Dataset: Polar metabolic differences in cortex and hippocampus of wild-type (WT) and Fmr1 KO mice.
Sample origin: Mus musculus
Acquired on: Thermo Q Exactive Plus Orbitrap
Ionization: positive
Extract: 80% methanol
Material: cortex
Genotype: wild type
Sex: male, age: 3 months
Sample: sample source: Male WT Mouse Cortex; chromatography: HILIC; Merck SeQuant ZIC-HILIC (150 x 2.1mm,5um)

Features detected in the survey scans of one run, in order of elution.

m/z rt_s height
168.069 118 3.4e5
183.102 118 2.7e5
146.118 118 2.6e5
263.095 118 1.7e5
180.102 118 1.6e5
813.682 118 1.5e5
319.227 118 1.5e5
684.273 118 1.4e5
83.050 118 1.3e5
343.295 118 1.1e5
294.191 118 1.0e5
245.084 118 8.6e4
208.170 118 7.5e4
156.138 119 4.8e5
244.191 119 4.7e5
223.154 119 4.0e5
279.170 119 2.3e5
297.190 119 1.3e5
164.074 119 1.3e5
314.217 119 1.2e5
193.144 119 1.0e5
387.260 119 9.6e4
151.075 119 7.0e4
245.186 121 2.4e5
344.228 121 1.5e5
316.223 121 1.1e5
353.232 121 1.0e5
530.530 122 5.1e5
73.026 122 5.0e5
574.233 122 3.9e5
253.164 122 3.7e5
138.055 122 2.9e5
212.164 122 2.7e5
264.268 122 2.5e5
283.175 122 2.3e5
196.060 122 2.0e5
380.256 122 2.0e5
316.248 122 1.6e5
214.071 122 1.6e5
287.141 122 1.5e5
265.155 122 1.5e5
300.202 122 1.4e5
126.055 122 1.3e5
73.137 122 1.2e5
872.644 122 1.2e5
150.055 122 1.1e5
232.082 122 1.1e5
382.271 122 1.1e5
215.055 122 1.0e5
352.165 122 9.5e4
209.138 124 4.6e5
316.103 124 4.0e5
318.181 124 3.3e5
583.198 124 3.2e5
151.039 124 2.7e5
256.081 124 2.7e5
197.044 124 2.6e5
238.107 124 2.4e5
193.134 124 2.3e5
288.217 124 2.2e5
334.113 124 2.2e5
890.655 124 1.9e5
576.572 124 1.8e5
166.086 124 1.8e5
990.340 124 1.8e5
263.142 124 1.6e5
179.034 124 1.5e5
133.086 124 1.4e5
745.251 124 1.4e5
594.582 124 1.3e5
204.123 124 1.3e5
167.034 124 1.2e5
123.044 124 1.0e5
178.050 124 9.9e4
202.086 124 9.3e4
729.607 124 8.7e4
360.274 124 8.2e4
122.060 124 6.0e4
120.081 125 4.6e5
228.123 125 1.9e5
208.097 125 1.5e5
393.213 125 1.4e5
189.058 125 1.4e5
460.253 125 1.3e5
172.133 125 1.2e5
186.113 125 1.2e5
170.118 125 8.4e4
158.118 125 8.1e4
137.060 125 7.6e4
213.112 125 6.5e4
809.931 127 1.9e5
810.119 127 1.5e5
411.169 127 1.1e5
762.524 127 1.0e5
843.460 127 9.9e4
126.091 127 9.8e4
213.123 127 7.8e4
201.160 127 6.5e4
682.039 127 5.8e4
844.130 127 5.0e4
